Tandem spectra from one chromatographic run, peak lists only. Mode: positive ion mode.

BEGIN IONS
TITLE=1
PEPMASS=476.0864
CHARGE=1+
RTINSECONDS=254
124.991 5
143.001 6
161.012 8
170.998 5
219.018 52
237.028 69
255.039 7
291.017 20
309.028 17
315.018 5
319.013 14
327.020 7
333.028 22
337.022 7
341.032 9
345.028 46
357.030 7
359.044 26
363.040 11
417.049 16
435.060 66
453.070 100
END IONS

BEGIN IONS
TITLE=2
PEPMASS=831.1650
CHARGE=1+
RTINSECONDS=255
219.017 8
237.028 12
291.016 3
319.012 3
333.028 7
345.029 9
359.043 7
417.049 8
435.059 57
453.070 100
476.085 3
831.166 3
END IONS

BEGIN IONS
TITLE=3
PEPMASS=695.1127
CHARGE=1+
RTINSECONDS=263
143.001 10
158.996 17
177.007 16
185.013 13
201.007 26
203.023 18
219.017 100
237.028 15
245.033 16
267.030 7
289.058 8
347.064 20
365.075 17
377.018 50
395.028 17
401.017 12
419.027 22
485.040 41
503.049 26
556.434 8
631.097 74
649.107 67
END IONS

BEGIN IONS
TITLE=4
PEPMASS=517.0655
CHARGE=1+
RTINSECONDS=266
351.019 8
369.028 37
381.028 7
387.038 100
399.038 27
405.049 30
411.039 9
417.048 16
429.046 19
449.139 3
453.048 5
471.060 23
489.070 44
517.067 6
END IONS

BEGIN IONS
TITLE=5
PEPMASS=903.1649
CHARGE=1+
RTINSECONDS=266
117.157 5
157.855 5
227.285 5
351.017 11
369.029 28
387.039 100
399.039 41
400.789 6
405.048 17
411.039 9
417.050 39
429.048 19
471.059 19
489.069 48
663.081 67
681.089 21
693.087 8
783.119 22
END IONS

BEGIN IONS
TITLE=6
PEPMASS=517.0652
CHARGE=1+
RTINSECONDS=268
67.070 4
119.035 4
139.912 4
351.020 11
369.029 33
381.024 7
387.038 100
399.039 25
405.049 31
411.039 12
417.049 19
422.045 4
429.049 25
449.140 16
453.051 6
471.062 11
489.069 27
517.065 8
END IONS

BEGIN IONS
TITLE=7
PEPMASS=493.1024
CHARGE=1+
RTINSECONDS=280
98.976 4
158.997 4
177.007 4
327.053 24
345.065 100
363.074 18
387.074 4
END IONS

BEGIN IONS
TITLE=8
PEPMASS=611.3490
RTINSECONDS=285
195.099 35
207.099 17
223.130 30
225.110 25
227.125 16
237.109 36
253.140 26
267.120 12
283.150 34
293.183 22
301.071 61
302.074 66
303.046 31
303.078 59
315.178 12
396.176 25
439.217 74
471.242 20
472.226 14
473.260 15
503.273 11
515.270 100
END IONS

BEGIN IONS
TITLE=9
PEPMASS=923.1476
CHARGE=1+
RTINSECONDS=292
225.016 19
387.065 9
405.069 3
429.078 34
429.130 3
473.069 100
END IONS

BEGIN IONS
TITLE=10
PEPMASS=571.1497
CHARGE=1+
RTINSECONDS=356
73.082 3
83.050 11
83.086 4
167.029 4
219.017 26
237.028 39
277.002 10
295.012 5
327.016 4
331.012 14
343.013 4
345.026 10
403.034 9
409.095 22
421.044 57
427.105 9
439.055 100
462.072 4
507.120 8
513.365 4
571.156 7
END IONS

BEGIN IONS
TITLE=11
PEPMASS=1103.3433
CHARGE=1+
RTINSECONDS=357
219.017 4
237.028 7
331.012 4
409.096 8
421.044 45
427.105 4
439.054 100
457.064 3
462.069 5
481.102 3
571.148 27
END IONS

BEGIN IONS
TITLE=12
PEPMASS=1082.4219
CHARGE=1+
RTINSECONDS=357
83.050 100
151.112 19
203.034 73
215.034 16
221.044 17
245.102 4
271.096 27
273.076 5
315.085 4
353.138 12
365.086 3
371.149 5
END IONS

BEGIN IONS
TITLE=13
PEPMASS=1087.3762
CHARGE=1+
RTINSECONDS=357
225.016 4
349.141 33
361.089 11
375.119 5
393.129 16
405.077 6
411.130 5
511.199 4
555.183 100
END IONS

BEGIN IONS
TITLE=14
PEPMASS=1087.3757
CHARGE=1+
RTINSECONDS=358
349.141 30
361.088 14
375.121 7
393.132 15
405.079 8
411.129 4
511.193 4
555.183 100
END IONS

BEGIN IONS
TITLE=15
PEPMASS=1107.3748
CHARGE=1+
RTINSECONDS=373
219.017 4
237.027 7
403.035 4
421.043 45
439.055 100
457.067 3
462.073 5
573.165 16
END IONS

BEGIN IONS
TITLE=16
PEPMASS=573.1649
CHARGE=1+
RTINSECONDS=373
81.071 3
83.087 3
158.070 4
219.017 13
237.028 32
258.992 4
277.000 6
295.013 5
319.013 6
331.013 11
336.133 3
343.012 5
345.028 8
403.036 6
411.112 10
421.044 47
439.054 100
457.066 6
462.072 5
481.099 4
573.173 10
END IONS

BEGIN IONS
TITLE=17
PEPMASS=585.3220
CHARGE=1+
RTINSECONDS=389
82.103 5
133.875 6
147.914 6
165.088 40
177.088 23
195.099 100
207.099 62
210.251 7
212.011 6
273.783 5
283.151 45
337.651 11
436.018 5
END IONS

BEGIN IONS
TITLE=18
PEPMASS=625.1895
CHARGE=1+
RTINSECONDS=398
127.001 11
141.053 11
169.011 13
169.048 12
183.027 5
194.788 4
211.022 5
213.036 6
227.053 5
243.047 18
245.064 10
255.049 4
271.042 6
272.051 11
287.037 79
289.053 100
329.847 4
359.125 4
388.098 5
508.493 4
581.205 7
625.189 21
END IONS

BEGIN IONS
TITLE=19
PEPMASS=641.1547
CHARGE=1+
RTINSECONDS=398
135.116 8
173.013 14
191.023 9
319.013 20
332.733 9
423.448 9
435.111 100
437.127 9
453.123 30
477.122 20
495.134 11
555.155 16
607.098 9
END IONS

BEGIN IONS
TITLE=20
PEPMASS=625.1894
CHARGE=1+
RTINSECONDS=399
127.000 7
141.052 7
169.011 12
169.047 7
183.026 6
185.041 3
213.037 5
225.015 3
227.052 8
243.048 17
245.063 9
255.048 3
271.042 7
272.050 8
287.037 82
289.053 100
359.125 3
581.199 7
625.189 23
END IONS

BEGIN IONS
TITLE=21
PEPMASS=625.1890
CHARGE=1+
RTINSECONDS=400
127.000 6
141.052 7
169.011 10
169.047 6
183.026 5
185.042 4
213.037 4
227.053 6
243.047 20
244.056 3
245.063 11
255.047 3
271.043 5
272.050 6
287.037 84
289.053 100
581.201 6
625.189 24
END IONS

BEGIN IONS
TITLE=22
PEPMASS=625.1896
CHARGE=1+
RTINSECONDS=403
127.000 18
225.014 13
233.874 5
245.063 8
250.971 5
289.053 100
289.081 4
337.668 5
359.122 6
423.426 6
535.201 7
END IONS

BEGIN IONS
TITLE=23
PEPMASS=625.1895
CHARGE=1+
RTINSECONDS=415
96.019 31
126.052 5
127.000 19
169.048 12
185.042 6
225.016 12
245.064 13
255.048 11
287.037 54
289.053 100
359.124 13
377.136 10
423.161 9
581.194 8
625.187 43
END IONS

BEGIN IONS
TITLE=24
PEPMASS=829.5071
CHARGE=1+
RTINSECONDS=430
93.937 4
272.981 4
519.292 37
527.046 6
551.282 11
829.506 100
END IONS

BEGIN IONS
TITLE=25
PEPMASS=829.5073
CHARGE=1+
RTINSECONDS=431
73.950 3
184.196 3
190.963 3
286.882 3
333.204 8
425.671 3
519.292 30
551.284 11
829.507 100
END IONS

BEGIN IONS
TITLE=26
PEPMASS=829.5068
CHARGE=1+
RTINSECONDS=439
67.055 1
68.078 1
81.071 1
85.028 1
109.101 1
127.039 1
184.074 5
198.784 1
243.083 1
333.203 6
335.260 1
519.293 24
551.284 11
667.464 1
829.507 100
END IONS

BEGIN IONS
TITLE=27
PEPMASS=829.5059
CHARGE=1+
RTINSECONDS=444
73.029 1
81.071 1
91.039 1
95.086 1
109.102 1
133.101 1
184.073 14
185.078 2
333.203 6
335.259 1
453.209 1
519.293 26
551.283 13
667.461 1
717.419 1
731.439 2
829.507 100
END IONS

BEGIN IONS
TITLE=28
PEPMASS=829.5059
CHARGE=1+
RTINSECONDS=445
73.029 1
81.071 1
85.029 1
97.029 1
184.073 19
185.077 2
243.085 1
333.204 5
335.258 2
453.210 1
519.293 28
551.282 12
667.450 1
717.421 1
731.435 2
829.507 100
END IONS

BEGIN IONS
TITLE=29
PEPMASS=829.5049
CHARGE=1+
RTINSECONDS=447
85.029 1
86.097 1
135.117 1
184.073 37
185.077 4
333.205 6
453.210 1
519.292 26
551.283 12
731.436 2
829.507 100
END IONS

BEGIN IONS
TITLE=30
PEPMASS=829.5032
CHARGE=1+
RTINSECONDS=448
184.073 49
185.077 5
333.204 4
335.260 2
519.219 2
519.293 24
551.282 11
731.438 2
829.506 100
END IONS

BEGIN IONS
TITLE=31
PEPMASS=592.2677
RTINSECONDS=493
261.221 1
262.225 1
313.274 1
314.277 1
335.258 1
336.262 1
459.217 9
460.224 3
491.243 1
492.252 2
504.247 1
505.220 1
517.226 1
519.238 4
520.246 2
532.244 4
533.254 13
549.253 1
560.241 3
564.269 1
577.244 2
592.266 100
END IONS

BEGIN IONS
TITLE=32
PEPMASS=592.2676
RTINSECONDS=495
261.221 2
262.224 1
313.274 3
314.277 3
335.257 1
336.261 2
459.217 9
460.225 3
491.244 1
492.252 2
504.248 1
505.221 1
519.237 4
520.246 2
532.245 4
533.255 14
548.276 1
560.240 3
564.269 1
574.493 2
577.243 2
592.266 100
END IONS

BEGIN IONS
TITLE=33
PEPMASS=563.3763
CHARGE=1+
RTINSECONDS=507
131.107 3
177.088 100
193.120 12
207.099 89
223.130 46
253.141 64
283.151 18
299.181 3
329.193 15
369.224 5
END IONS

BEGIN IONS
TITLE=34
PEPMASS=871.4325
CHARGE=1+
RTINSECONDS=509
198.969 10
298.952 14
313.274 55
315.323 5
333.151 100
335.257 40
336.966 12
337.672 9
337.746 6
354.979 19
372.989 47
385.204 7
407.188 14
449.198 6
533.257 9
593.276 16
611.216 38
615.191 19
633.201 22
642.218 7
714.946 7
END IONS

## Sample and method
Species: Ficus carica
Instrument: Orbitrap Fusion
This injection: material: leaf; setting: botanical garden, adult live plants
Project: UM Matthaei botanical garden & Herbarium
